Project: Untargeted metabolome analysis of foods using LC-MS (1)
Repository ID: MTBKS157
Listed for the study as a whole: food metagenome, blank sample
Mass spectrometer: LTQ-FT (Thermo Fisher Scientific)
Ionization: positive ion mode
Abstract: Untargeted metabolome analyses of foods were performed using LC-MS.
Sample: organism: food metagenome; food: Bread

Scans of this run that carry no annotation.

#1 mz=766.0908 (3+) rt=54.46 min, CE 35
714.0716, 4%;
727.0349, 8%;
926.5554, 9%;
934.9097, 4%;
976.4526, 4%;
979.5583, 5%;
1786.4758, 4%;
1809.3010, 5%;
1837.3126, 5%;
1843.0702, 8%;
1900.8816, 10%;
1910.2572, 10%;
1920.2716, 17%;
1932.0265, 26%;
1934.9926, 6%;
1940.0515, 19%;
1941.5803, 100%;
1942.8268, 38%;
1956.1146, 5%;
1961.5963, 4%;
1970.4978, 23%;
1972.7952, 7%;
1977.3407, 17%;
1980.6378, 10%;
1983.5779, 6%;
1990.0289, 7%;
1992.9495, 8%;
1997.6298, 14%

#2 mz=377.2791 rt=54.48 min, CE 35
271.2354, 1%;
288.2900, 1%;
342.3139, 4%;
343.3103, 3%;
359.3211, 100%;
360.2812, 88%;
361.0740, 1%

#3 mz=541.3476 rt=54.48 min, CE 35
445.4318, 1%;
457.3200, 11%;
458.4022, 15%;
487.5209, 14%;
488.4039, 14%;
505.2772, 8%;
506.3701, 10%;
523.3532, 100%;
524.3578, 82%

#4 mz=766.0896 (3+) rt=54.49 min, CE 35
339.0078, 23%;
344.1453, 18%;
583.2719, 17%;
676.6658, 12%;
685.8646, 28%;
726.9258, 12%;
728.2007, 11%;
926.5112, 76%;
933.4977, 16%;
976.9700, 23%;
979.6326, 49%;
1032.5228, 44%;
1033.4669, 18%;
1370.6622, 13%;
1371.6755, 23%;
1891.4407, 17%;
1897.4320, 18%;
1907.4187, 22%;
1911.3157, 20%;
1921.0963, 89%;
1922.2761, 43%;
1951.1832, 47%;
1953.1638, 100%;
1974.5540, 11%;
1985.5912, 58%;
1988.0668, 27%;
1991.7567, 17%;
1999.3131, 14%

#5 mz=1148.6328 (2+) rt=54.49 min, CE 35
1006.3246, 4%;
1356.0856, 8%;
1364.8197, 5%;
1764.1764, 6%;
1813.2484, 5%;
1852.9276, 22%;
1885.0808, 9%;
1891.6451, 30%;
1908.6760, 14%;
1911.8988, 6%;
1918.2794, 4%;
1937.0917, 5%;
1939.7123, 5%;
1947.7040, 14%;
1950.9142, 5%;
1957.6718, 28%;
1960.5992, 11%;
1965.4025, 35%;
1970.8494, 78%;
1971.9974, 9%;
1973.6522, 10%;
1977.8405, 6%;
1983.2501, 5%;
1985.8221, 36%;
1988.1282, 10%;
1990.1940, 100%;
1991.1896, 53%;
1995.2535, 20%

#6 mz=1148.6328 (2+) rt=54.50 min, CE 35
926.7051, 80%;
927.5420, 23%;
1019.7634, 53%;
1077.7905, 25%;
1358.1147, 52%;
1370.3734, 54%;
1371.6078, 61%;
1854.2870, 44%;
1873.6735, 52%;
1895.4325, 30%;
1907.5994, 99%;
1921.1674, 21%;
1925.1461, 37%;
1926.6096, 100%;
1946.7050, 46%;
1948.3519, 53%;
1957.9755, 24%;
1962.1912, 21%;
1963.0841, 71%;
1972.5032, 30%;
1973.5538, 45%;
1975.3070, 81%;
1976.6610, 36%;
1980.2968, 21%;
1991.8507, 39%;
1992.7999, 95%;
1995.0051, 27%;
1997.7565, 30%

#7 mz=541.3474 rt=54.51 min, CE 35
457.3738, 13%;
458.3885, 8%;
469.3658, 1%;
487.4297, 12%;
488.5105, 8%;
505.2939, 10%;
506.3683, 4%;
523.3874, 100%;
524.4314, 40%

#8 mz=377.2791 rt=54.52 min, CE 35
342.3603, 2%;
343.3302, 4%;
359.3379, 58%;
360.3011, 100%;
361.1719, 2%

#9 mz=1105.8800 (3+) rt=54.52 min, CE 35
852.6128, 3%;
923.5533, 3%;
1087.7758, 5%;
1167.7679, 4%;
1179.8398, 5%;
1196.8195, 3%;
1338.1980, 7%;
1355.2944, 3%;
1723.8832, 6%;
1881.5315, 4%;
1908.9811, 5%;
1914.6506, 13%;
1926.7218, 3%;
1934.9061, 8%;
1940.3795, 4%;
1951.8990, 4%;
1952.8473, 49%;
1957.2572, 15%;
1961.1252, 4%;
1964.0177, 3%;
1979.2278, 4%;
1980.0413, 9%;
1981.4113, 100%;
1983.2937, 3%;
1985.6622, 39%;
1991.7595, 67%;
1997.2714, 18%;
1998.9606, 4%

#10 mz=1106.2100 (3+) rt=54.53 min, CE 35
852.3431, 21%;
1018.1270, 10%;
1062.0322, 13%;
1067.7715, 13%;
1088.3860, 15%;
1187.5876, 19%;
1188.8574, 12%;
1196.7869, 40%;
1223.0104, 14%;
1223.6680, 13%;
1232.2009, 32%;
1338.0717, 19%;
1338.7603, 18%;
1439.7000, 18%;
1752.8162, 10%;
1838.2299, 24%;
1881.6298, 19%;
1919.9249, 26%;
1945.2328, 12%;
1950.1779, 20%;
1975.2032, 37%;
1984.0193, 9%;
1984.7639, 100%;
1985.9308, 16%;
1987.5365, 91%;
1990.1750, 14%;
1997.2327, 19%;
1999.9943, 76%

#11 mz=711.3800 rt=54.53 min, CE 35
218.8135, 26%;
361.9784, 27%;
371.1748, 30%;
415.2749, 40%;
419.3906, 42%;
470.3452, 19%;
562.5131, 24%;
579.0517, 32%;
580.1675, 29%;
598.2383, 48%;
599.5167, 28%;
610.1240, 17%;
612.6050, 22%;
617.1859, 34%;
635.1365, 91%;
636.8142, 100%;
667.3721, 29%;
671.5136, 62%;
672.8145, 16%;
674.2366, 22%;
675.4611, 28%;
678.2385, 79%;
686.8768, 16%;
688.6967, 46%;
692.9678, 45%;
693.6389, 89%;
696.6451, 68%;
697.9884, 17%

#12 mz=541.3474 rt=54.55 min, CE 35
445.4601, 1%;
457.4012, 13%;
458.4059, 7%;
469.3878, 1%;
487.4761, 12%;
488.4130, 9%;
505.3250, 10%;
506.3265, 6%;
523.3723, 100%;
524.3770, 47%

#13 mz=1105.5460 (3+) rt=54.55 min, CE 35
808.2821, 4%;
852.4745, 4%;
978.9932, 5%;
1062.0151, 5%;
1067.9718, 4%;
1074.4792, 3%;
1142.8240, 3%;
1187.5679, 8%;
1223.7135, 6%;
1232.1400, 15%;
1329.0370, 6%;
1503.6218, 8%;
1512.7540, 7%;
1520.1283, 3%;
1896.2618, 4%;
1911.3986, 8%;
1912.1976, 3%;
1940.2626, 18%;
1964.5325, 7%;
1966.3610, 100%;
1973.5715, 44%;
1978.9467, 7%;
1985.1324, 56%;
1986.7957, 18%;
1992.9459, 3%;
1994.6271, 47%;
1997.0468, 7%;
1999.2802, 16%

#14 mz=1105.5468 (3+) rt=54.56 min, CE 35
852.0192, 15%;
852.6771, 17%;
923.5360, 35%;
1049.5847, 19%;
1055.7522, 25%;
1061.8519, 17%;
1067.9174, 22%;
1187.7046, 23%;
1196.5883, 70%;
1223.4360, 39%;
1232.0569, 32%;
1329.3575, 17%;
1338.0160, 23%;
1439.1708, 17%;
1512.7184, 28%;
1888.3616, 21%;
1928.7122, 21%;
1936.0714, 19%;
1937.7968, 23%;
1947.2943, 100%;
1953.2760, 26%;
1961.2911, 22%;
1962.5345, 19%;
1969.5914, 28%;
1970.7562, 23%;
1988.7850, 20%;
1996.0325, 47%;
1998.0682, 29%

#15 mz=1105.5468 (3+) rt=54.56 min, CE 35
923.6664, 13%;
924.6730, 7%;
1055.9584, 19%;
1061.9792, 10%;
1085.1659, 10%;
1088.2166, 17%;
1187.7539, 15%;
1188.7515, 12%;
1196.9817, 33%;
1223.3811, 8%;
1232.4617, 29%;
1329.8721, 19%;
1338.4860, 30%;
1439.7059, 19%;
1882.8531, 7%;
1911.9835, 14%;
1962.6461, 8%;
1974.3536, 40%;
1976.5101, 52%;
1979.0858, 16%;
1981.3756, 90%;
1984.2780, 24%;
1986.1971, 10%;
1987.2288, 25%;
1993.4366, 11%;
1996.3715, 11%;
1997.3357, 24%;
1999.0188, 100%

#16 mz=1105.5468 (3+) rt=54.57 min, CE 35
1039.1294, 10%;
1059.8793, 8%;
1069.1461, 6%;
1090.8309, 6%;
1220.2295, 9%;
1341.0675, 17%;
1387.3461, 9%;
1804.7996, 5%;
1822.9778, 16%;
1857.6169, 19%;
1890.4114, 5%;
1905.7831, 19%;
1926.0763, 5%;
1927.6534, 23%;
1950.0543, 29%;
1957.0457, 7%;
1958.1862, 22%;
1961.7009, 17%;
1962.9567, 75%;
1964.6644, 20%;
1969.4559, 100%;
1973.5188, 64%;
1979.2117, 5%;
1979.8773, 15%;
1982.0509, 19%;
1986.4530, 18%;
1992.5419, 63%;
1994.0907, 30%

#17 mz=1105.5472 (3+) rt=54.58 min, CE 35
923.5453, 17%;
1052.3958, 16%;
1055.6425, 13%;
1061.5835, 14%;
1231.9164, 24%;
1329.0698, 23%;
1338.0245, 25%;
1439.2255, 26%;
1512.5939, 18%;
1865.2596, 40%;
1878.0201, 19%;
1918.3235, 28%;
1919.6251, 35%;
1925.6384, 20%;
1936.0193, 100%;
1945.2811, 25%;
1950.4115, 49%;
1952.4169, 16%;
1956.5009, 21%;
1964.8383, 20%;
1969.7844, 66%;
1974.3751, 18%;
1976.7948, 58%;
1984.1521, 55%;
1992.9979, 23%;
1995.3356, 33%;
1996.1960, 19%;
1999.5724, 92%

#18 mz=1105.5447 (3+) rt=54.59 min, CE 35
852.1973, 2%;
923.5341, 5%;
941.5282, 2%;
969.4452, 2%;
1061.5664, 4%;
1068.0713, 2%;
1187.7076, 4%;
1196.5796, 7%;
1232.7170, 5%;
1329.2109, 3%;
1338.3256, 5%;
1439.3292, 4%;
1513.0367, 3%;
1879.3821, 3%;
1882.3287, 10%;
1922.0392, 10%;
1925.5619, 3%;
1928.1825, 3%;
1939.6799, 7%;
1943.1960, 100%;
1947.2068, 5%;
1954.2029, 2%;
1985.8396, 10%;
1986.9132, 6%;
1992.4005, 10%;
1993.6184, 15%;
1997.8536, 14%;
1998.8728, 3%

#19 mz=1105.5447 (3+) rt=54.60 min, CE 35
640.5258, 16%;
852.3658, 17%;
923.4545, 34%;
924.5864, 15%;
1055.9729, 25%;
1062.2357, 34%;
1068.1891, 19%;
1084.9551, 17%;
1087.9031, 18%;
1175.9562, 10%;
1187.8264, 17%;
1188.5415, 11%;
1196.8694, 61%;
1232.5306, 27%;
1272.6384, 14%;
1338.5387, 50%;
1439.5922, 38%;
1440.4403, 10%;
1542.0195, 12%;
1907.5583, 75%;
1936.3342, 21%;
1940.2390, 12%;
1947.5950, 100%;
1951.9965, 25%;
1969.1969, 26%;
1982.5302, 14%;
1986.7019, 30%;
1998.8683, 99%

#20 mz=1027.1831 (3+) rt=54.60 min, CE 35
982.5146, 6%;
990.0787, 3%;
1013.2781, 6%;
1138.8026, 5%;
1321.4789, 6%;
1355.3756, 3%;
1793.9866, 20%;
1847.7120, 3%;
1868.4368, 26%;
1928.7155, 14%;
1933.3713, 100%;
1943.2125, 4%;
1944.4349, 12%;
1945.2155, 7%;
1964.5861, 6%;
1965.9227, 4%;
1968.1451, 4%;
1969.7140, 3%;
1972.0955, 13%;
1973.9670, 9%;
1978.9719, 8%;
1980.3158, 3%;
1985.4899, 8%;
1990.8192, 12%;
1992.9099, 11%;
1994.4485, 15%;
1995.2449, 7%;
1999.8469, 31%

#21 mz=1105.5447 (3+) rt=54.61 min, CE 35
1029.6328, 4%;
1527.6217, 5%;
1645.9634, 3%;
1806.2635, 25%;
1838.4305, 5%;
1893.6825, 64%;
1905.9147, 24%;
1919.7644, 7%;
1921.1722, 16%;
1929.8962, 91%;
1934.1815, 3%;
1935.2039, 40%;
1941.1359, 11%;
1942.2997, 4%;
1948.7286, 7%;
1955.9705, 3%;
1959.4304, 100%;
1962.2538, 23%;
1965.2396, 3%;
1966.9340, 12%;
1975.1815, 9%;
1983.1058, 64%;
1984.1238, 4%;
1988.4449, 8%;
1989.4310, 4%;
1993.2321, 56%;
1995.6039, 34%;
1996.5065, 28%

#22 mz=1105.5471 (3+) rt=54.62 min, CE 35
640.3433, 39%;
852.5813, 23%;
923.4547, 57%;
924.4481, 26%;
1056.1050, 32%;
1062.0842, 55%;
1067.8833, 22%;
1068.6353, 30%;
1088.1931, 39%;
1090.3749, 25%;
1176.2189, 23%;
1187.4381, 27%;
1188.2904, 56%;
1196.6390, 64%;
1197.4003, 58%;
1223.2417, 24%;
1232.7461, 98%;
1329.8081, 28%;
1338.5822, 100%;
1386.0500, 21%;
1430.4503, 24%;
1439.9357, 64%;
1513.1750, 55%;
1601.6842, 23%;
1836.6019, 35%;
1988.7590, 44%;
1992.6647, 30%;
1996.2943, 24%

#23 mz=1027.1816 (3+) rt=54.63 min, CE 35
804.4297, 4%;
912.2042, 5%;
929.3521, 4%;
983.7712, 13%;
989.7968, 9%;
1012.1245, 5%;
1094.1101, 6%;
1103.2847, 4%;
1138.5188, 10%;
1211.2474, 5%;
1220.1624, 8%;
1265.3843, 4%;
1313.1179, 5%;
1321.6747, 10%;
1474.6190, 5%;
1484.1139, 5%;
1847.8180, 9%;
1880.8409, 5%;
1917.8245, 4%;
1933.6808, 4%;
1946.8527, 10%;
1968.9398, 6%;
1970.5480, 9%;
1974.6639, 21%;
1983.1492, 11%;
1984.0057, 100%;
1991.2057, 8%;
1996.2438, 52%

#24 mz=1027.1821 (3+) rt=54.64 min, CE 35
868.7828, 5%;
908.0255, 7%;
971.7126, 5%;
983.5951, 9%;
989.5767, 10%;
1103.0950, 8%;
1138.8213, 8%;
1211.2449, 8%;
1219.9110, 15%;
1321.7380, 6%;
1338.6168, 4%;
1358.0981, 4%;
1474.9539, 6%;
1703.6510, 6%;
1868.0648, 11%;
1913.9563, 7%;
1920.5555, 7%;
1948.3510, 32%;
1953.9073, 19%;
1968.5525, 51%;
1970.4495, 21%;
1974.2579, 100%;
1975.2097, 9%;
1984.9910, 7%;
1988.9423, 25%;
1991.6068, 6%;
1996.1996, 39%;
1999.4099, 14%

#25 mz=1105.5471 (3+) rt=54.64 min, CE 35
901.6118, 2%;
1036.2285, 3%;
1093.2064, 3%;
1252.5023, 3%;
1292.1296, 2%;
1770.1989, 2%;
1777.0502, 1%;
1846.5696, 18%;
1862.6970, 8%;
1910.1393, 3%;
1931.6848, 3%;
1936.5004, 2%;
1947.3219, 16%;
1948.2142, 3%;
1949.5950, 100%;
1960.2816, 1%;
1962.4285, 3%;
1964.1420, 27%;
1972.5150, 61%;
1974.0496, 4%;
1976.6292, 2%;
1980.0284, 1%;
1981.9569, 10%;
1984.0062, 3%;
1985.9049, 3%;
1989.6326, 1%;
1992.2174, 2%;
1995.7167, 22%

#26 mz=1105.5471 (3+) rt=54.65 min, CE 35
852.5219, 7%;
923.4817, 10%;
924.5294, 11%;
1045.3567, 6%;
1062.4839, 13%;
1088.9634, 6%;
1132.2008, 7%;
1187.9463, 8%;
1197.3064, 20%;
1224.0076, 7%;
1232.7094, 13%;
1233.6099, 6%;
1329.9473, 9%;
1339.0470, 31%;
1440.0231, 9%;
1938.6686, 11%;
1951.3743, 8%;
1956.6970, 58%;
1958.4220, 16%;
1959.0959, 15%;
1961.4070, 53%;
1974.6824, 6%;
1980.1652, 100%;
1981.8729, 6%;
1983.0774, 22%;
1996.5725, 16%;
1997.6915, 26%;
1998.7037, 10%

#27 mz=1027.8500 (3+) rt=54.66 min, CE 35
935.5621, 15%;
952.1604, 12%;
983.5139, 31%;
989.8052, 47%;
1015.3335, 37%;
1094.3722, 20%;
1103.1841, 27%;
1219.9724, 41%;
1220.6548, 23%;
1237.0342, 14%;
1321.6282, 43%;
1322.3708, 26%;
1395.7776, 12%;
1474.7772, 21%;
1783.4778, 35%;
1879.6102, 58%;
1915.8914, 33%;
1944.0216, 19%;
1945.9979, 39%;
1946.9596, 30%;
1959.2032, 100%;
1960.8547, 14%;
1962.3793, 20%;
1970.5979, 15%;
1986.6389, 44%;
1990.8883, 46%;
1994.5253, 54%;
1998.6405, 26%

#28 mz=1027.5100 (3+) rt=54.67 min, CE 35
977.6140, 24%;
983.5671, 37%;
989.5488, 37%;
997.9185, 24%;
1103.0576, 29%;
1138.4502, 26%;
1312.9833, 33%;
1321.7743, 27%;
1395.0980, 41%;
1798.0927, 52%;
1809.7687, 46%;
1849.5265, 43%;
1869.1062, 21%;
1900.7184, 60%;
1923.1199, 58%;
1950.0079, 53%;
1950.6682, 79%;
1952.5242, 98%;
1953.1677, 27%;
1958.9235, 22%;
1960.3987, 41%;
1962.6687, 51%;
1970.0336, 86%;
1980.5426, 100%;
1981.4877, 39%;
1982.9125, 67%;
1998.3997, 32%;
1999.7717, 33%

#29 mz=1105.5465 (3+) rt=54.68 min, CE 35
640.3834, 13%;
852.5327, 14%;
923.4431, 28%;
924.4098, 11%;
1062.2930, 40%;
1068.6676, 20%;
1088.6150, 21%;
1140.8115, 10%;
1188.7924, 18%;
1197.4689, 43%;
1224.0894, 16%;
1232.2781, 14%;
1233.2010, 38%;
1329.9567, 18%;
1338.9470, 50%;
1439.8383, 25%;
1844.0604, 11%;
1856.9318, 62%;
1892.9015, 11%;
1933.9344, 25%;
1934.7195, 36%;
1936.5828, 33%;
1960.0231, 67%;
1973.1947, 81%;
1978.2496, 14%;
1987.1194, 15%;
1991.4177, 24%;
1996.7599, 100%

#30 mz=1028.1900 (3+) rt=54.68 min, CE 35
930.4369, 8%;
971.7107, 10%;
977.7661, 9%;
983.8594, 27%;
989.9250, 17%;
1015.6982, 10%;
1094.1469, 9%;
1138.8044, 15%;
1211.5535, 7%;
1220.7363, 13%;
1313.1635, 7%;
1322.3112, 36%;
1395.5616, 9%;
1474.8113, 9%;
1484.1134, 13%;
1755.9945, 20%;
1824.5004, 9%;
1869.1083, 14%;
1916.8563, 8%;
1925.0270, 7%;
1945.8546, 8%;
1951.6576, 26%;
1954.0729, 8%;
1958.7683, 23%;
1969.7059, 24%;
1983.7966, 65%;
1985.4670, 25%;
1992.1974, 100%

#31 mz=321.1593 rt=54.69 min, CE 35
160.0810, 6%;
258.2110, 1%;
285.2623, 9%;
291.1841, 1%;
303.1877, 100%

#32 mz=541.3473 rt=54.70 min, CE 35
457.3732, 21%;
469.4182, 2%;
487.4620, 18%;
505.3900, 13%;
523.3489, 100%

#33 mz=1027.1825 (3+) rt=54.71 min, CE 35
804.3320, 13%;
935.3566, 10%;
940.6285, 10%;
973.6593, 10%;
977.3250, 20%;
983.7056, 20%;
989.5076, 24%;
1103.0841, 22%;
1103.7208, 11%;
1129.6470, 32%;
1138.3965, 28%;
1220.2151, 46%;
1246.5560, 10%;
1322.2491, 15%;
1474.7767, 10%;
1483.9602, 12%;
1885.6669, 75%;
1889.6272, 11%;
1942.0841, 17%;
1966.8630, 100%;
1976.7928, 47%;
1977.8225, 28%;
1980.7150, 11%;
1985.8430, 46%;
1987.4442, 11%;
1992.1843, 35%;
1994.5291, 50%;
1999.8370, 10%

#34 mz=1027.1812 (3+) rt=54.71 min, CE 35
641.4380, 12%;
804.4976, 11%;
875.4691, 10%;
983.7324, 31%;
989.8993, 29%;
1012.6887, 10%;
1103.3727, 13%;
1129.6021, 10%;
1139.0400, 38%;
1220.5931, 26%;
1221.2878, 10%;
1265.6826, 10%;
1313.0580, 13%;
1322.3251, 43%;
1338.8658, 10%;
1395.7219, 10%;
1475.3230, 21%;
1484.2686, 15%;
1845.0980, 10%;
1943.8937, 10%;
1957.2151, 36%;
1959.7987, 100%;
1961.7794, 57%;
1967.1342, 16%;
1979.8102, 21%;
1992.1088, 44%;
1994.3820, 16%;
1995.5436, 64%

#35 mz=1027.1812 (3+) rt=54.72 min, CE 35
499.6653, 4%;
888.6213, 5%;
1002.8462, 4%;
1008.3461, 3%;
1114.7542, 4%;
1138.5111, 3%;
1301.6851, 3%;
1385.2208, 4%;
1833.4548, 3%;
1842.3427, 2%;
1847.6703, 84%;
1905.6917, 2%;
1915.0978, 4%;
1919.2467, 16%;
1931.7225, 9%;
1932.6888, 5%;
1936.9323, 3%;
1942.9728, 2%;
1950.6469, 10%;
1951.6312, 20%;
1954.6249, 7%;
1957.2542, 77%;
1971.3840, 16%;
1982.2961, 3%;
1986.2838, 3%;
1987.7010, 3%;
1991.5496, 4%;
1994.0787, 100%

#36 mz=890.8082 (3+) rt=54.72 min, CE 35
1968.1534, 3%;
1987.3907, 4%;
1990.3534, 14%;
1993.8177, 100%

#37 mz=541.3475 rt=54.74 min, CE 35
457.4435, 20%;
469.4030, 2%;
487.3669, 20%;
505.3579, 14%;
523.3604, 100%

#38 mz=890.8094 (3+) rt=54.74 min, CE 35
685.8289, 1%;
855.7145, 3%;
860.9208, 2%;
1113.9966, 1%;
1179.4706, 1%;
1300.6876, 2%;
1370.6678, 2%;
1720.9095, 6%;
1852.6676, 49%;
1864.0955, 1%;
1906.9794, 15%;
1910.6346, 7%;
1920.9099, 2%;
1944.1532, 8%;
1966.9335, 2%;
1968.3085, 3%;
1969.4838, 1%;
1981.0505, 2%;
1982.5940, 100%;
1986.6583, 4%;
1988.3080, 6%;
1989.2268, 2%;
1990.2601, 1%;
1991.6105, 17%;
1994.2874, 2%;
1994.8988, 2%;
1997.0881, 35%

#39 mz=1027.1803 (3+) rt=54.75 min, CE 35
977.4888, 16%;
983.5780, 35%;
984.2791, 19%;
989.8651, 19%;
1012.2885, 12%;
1086.0540, 20%;
1094.5280, 15%;
1103.3618, 12%;
1129.8865, 15%;
1139.3083, 31%;
1220.4452, 24%;
1265.3616, 14%;
1314.0824, 12%;
1322.1962, 32%;
1474.9845, 27%;
1484.1631, 20%;
1786.3484, 73%;
1881.8549, 15%;
1906.8685, 100%;
1933.5707, 18%;
1934.5182, 63%;
1936.5123, 76%;
1955.2982, 20%;
1958.9836, 12%;
1964.1918, 14%;
1967.0726, 17%;
1968.4371, 62%;
1988.6835, 48%

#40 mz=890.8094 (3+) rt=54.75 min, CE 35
872.3668, 2%;
912.6398, 1%;
946.0516, 1%;
964.9590, 2%;
996.8425, 2%;
1823.7206, 5%;
1868.2312, 3%;
1876.3993, 1%;
1882.5446, 1%;
1895.7400, 2%;
1907.6156, 11%;
1911.1906, 3%;
1945.4823, 4%;
1948.8619, 4%;
1952.4226, 19%;
1962.0106, 8%;
1965.1107, 17%;
1973.2426, 2%;
1974.3783, 9%;
1976.0248, 58%;
1979.8290, 7%;
1983.5729, 22%;
1986.1346, 100%;
1987.1539, 2%;
1988.2108, 2%;
1990.8005, 21%;
1991.8265, 6%;
1993.2415, 13%

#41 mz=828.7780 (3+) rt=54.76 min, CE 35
685.9539, 8%;
775.8899, 8%;
782.2867, 6%;
794.2274, 7%;
803.5743, 18%;
865.1996, 10%;
999.9233, 7%;
1037.1460, 6%;
1114.7811, 12%;
1139.7106, 18%;
1370.4086, 6%;
1895.7003, 11%;
1897.9130, 14%;
1913.9016, 49%;
1919.7386, 8%;
1924.5807, 6%;
1930.4928, 64%;
1937.1995, 8%;
1941.8778, 36%;
1949.1669, 13%;
1950.9965, 7%;
1958.4724, 100%;
1966.4054, 7%;
1970.2625, 61%;
1987.1223, 10%;
1989.3176, 14%;
1994.8947, 16%;
1997.6931, 58%

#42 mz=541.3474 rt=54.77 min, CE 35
457.4598, 23%;
469.4641, 2%;
487.4108, 22%;
505.3578, 15%;
523.3367, 100%

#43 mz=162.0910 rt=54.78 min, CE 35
144.0072, 100%

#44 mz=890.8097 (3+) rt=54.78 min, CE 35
855.8434, 12%;
915.4953, 4%;
1012.8443, 2%;
1300.7428, 2%;
1844.1664, 4%;
1897.0022, 11%;
1900.6414, 22%;
1902.0023, 3%;
1931.1896, 3%;
1936.1527, 11%;
1940.3448, 3%;
1941.3020, 100%;
1946.7678, 6%;
1947.4705, 76%;
1949.4055, 9%;
1951.3103, 6%;
1952.0427, 26%;
1958.5516, 5%;
1962.0790, 3%;
1963.7831, 87%;
1966.0546, 12%;
1972.9518, 20%;
1980.7084, 25%;
1983.0497, 95%;
1985.2443, 8%;
1992.6276, 13%;
1998.0812, 6%;
1999.2151, 3%

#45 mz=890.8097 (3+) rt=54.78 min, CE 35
598.2367, 13%;
685.8483, 18%;
849.7054, 7%;
855.7847, 72%;
960.5905, 7%;
984.3005, 7%;
1032.6768, 12%;
1114.6969, 9%;
1195.7927, 17%;
1300.7128, 23%;
1370.5626, 14%;
1832.4232, 8%;
1917.2504, 7%;
1918.7728, 42%;
1923.5168, 17%;
1934.6898, 34%;
1940.4650, 53%;
1942.1556, 100%;
1955.4208, 10%;
1963.9714, 66%;
1974.6145, 8%;
1980.9137, 14%;
1983.1608, 9%;
1983.8192, 9%;
1984.4545, 13%;
1986.4016, 66%;
1995.2274, 11%;
1996.2639, 13%

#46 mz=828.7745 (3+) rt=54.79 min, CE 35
760.9169, 2%;
782.6842, 1%;
803.7756, 2%;
908.7409, 1%;
980.4933, 2%;
1036.1420, 2%;
1139.3236, 1%;
1817.6676, 2%;
1856.4532, 2%;
1857.2050, 1%;
1878.5300, 10%;
1883.1381, 2%;
1888.0739, 9%;
1910.7010, 1%;
1921.2161, 1%;
1926.6742, 3%;
1940.1555, 3%;
1949.3060, 2%;
1951.7211, 100%;
1963.2585, 10%;
1974.6969, 1%;
1982.0515, 42%;
1983.9076, 3%;
1985.5446, 18%;
1989.8499, 1%;
1991.6556, 4%;
1996.6766, 2%;
1998.4662, 6%

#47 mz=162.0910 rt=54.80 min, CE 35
143.9863, 100%

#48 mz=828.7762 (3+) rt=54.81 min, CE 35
583.4023, 2%;
646.3509, 1%;
712.5239, 2%;
803.7139, 6%;
810.2857, 2%;
811.4688, 3%;
814.2250, 2%;
1073.2617, 2%;
1845.5793, 7%;
1859.5416, 9%;
1885.9504, 4%;
1906.9059, 1%;
1912.9474, 1%;
1915.8666, 10%;
1943.9246, 2%;
1950.9435, 2%;
1956.4045, 3%;
1959.5334, 2%;
1966.4303, 2%;
1967.8607, 1%;
1973.6228, 100%;
1976.5035, 3%;
1978.9641, 3%;
1980.0118, 2%;
1980.8412, 2%;
1986.3225, 33%;
1993.5680, 2%;
1996.0787, 1%

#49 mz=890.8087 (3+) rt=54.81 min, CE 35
598.2529, 6%;
686.0225, 10%;
822.7010, 4%;
855.8079, 77%;
976.3917, 4%;
1032.6339, 7%;
1096.5315, 4%;
1113.8888, 11%;
1166.6245, 6%;
1195.5902, 10%;
1205.1951, 5%;
1300.7240, 10%;
1370.5330, 10%;
1878.5140, 15%;
1880.3492, 5%;
1884.0509, 17%;
1915.1219, 41%;
1937.5050, 22%;
1946.0260, 6%;
1950.0393, 19%;
1964.6710, 23%;
1981.4664, 12%;
1983.6111, 100%;
1986.2535, 20%;
1987.0062, 7%;
1988.4158, 57%;
1995.9089, 5%;
1999.0598, 4%

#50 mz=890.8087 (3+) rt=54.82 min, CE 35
870.0519, 2%;
872.2438, 2%;
874.3414, 2%;
1852.5685, 3%;
1866.1082, 5%;
1875.3499, 34%;
1891.2731, 6%;
1899.9747, 2%;
1905.4592, 2%;
1911.0265, 2%;
1920.5002, 2%;
1934.3669, 2%;
1942.4205, 3%;
1947.0253, 8%;
1953.5173, 5%;
1960.6644, 2%;
1963.2599, 3%;
1964.7010, 2%;
1968.9630, 100%;
1978.6774, 4%;
1980.2961, 5%;
1983.8546, 2%;
1987.7379, 28%;
1993.0304, 2%;
1994.7618, 2%;
1995.4083, 7%;
1996.8685, 2%;
1999.3485, 2%

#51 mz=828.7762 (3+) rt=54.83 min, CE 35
669.4316, 3%;
749.6095, 4%;
759.4785, 4%;
792.3796, 3%;
891.5464, 3%;
964.3621, 5%;
1184.2333, 3%;
1845.0616, 5%;
1865.9255, 8%;
1871.6272, 25%;
1900.8004, 4%;
1913.9484, 80%;
1918.3445, 6%;
1928.3552, 18%;
1929.7906, 4%;
1930.5756, 57%;
1951.5465, 9%;
1957.6615, 42%;
1964.9446, 4%;
1972.3636, 11%;
1975.9711, 21%;
1977.0187, 12%;
1978.3708, 6%;
1980.0800, 24%;
1982.4684, 6%;
1983.4264, 100%;
1985.7975, 3%;
1997.2024, 4%
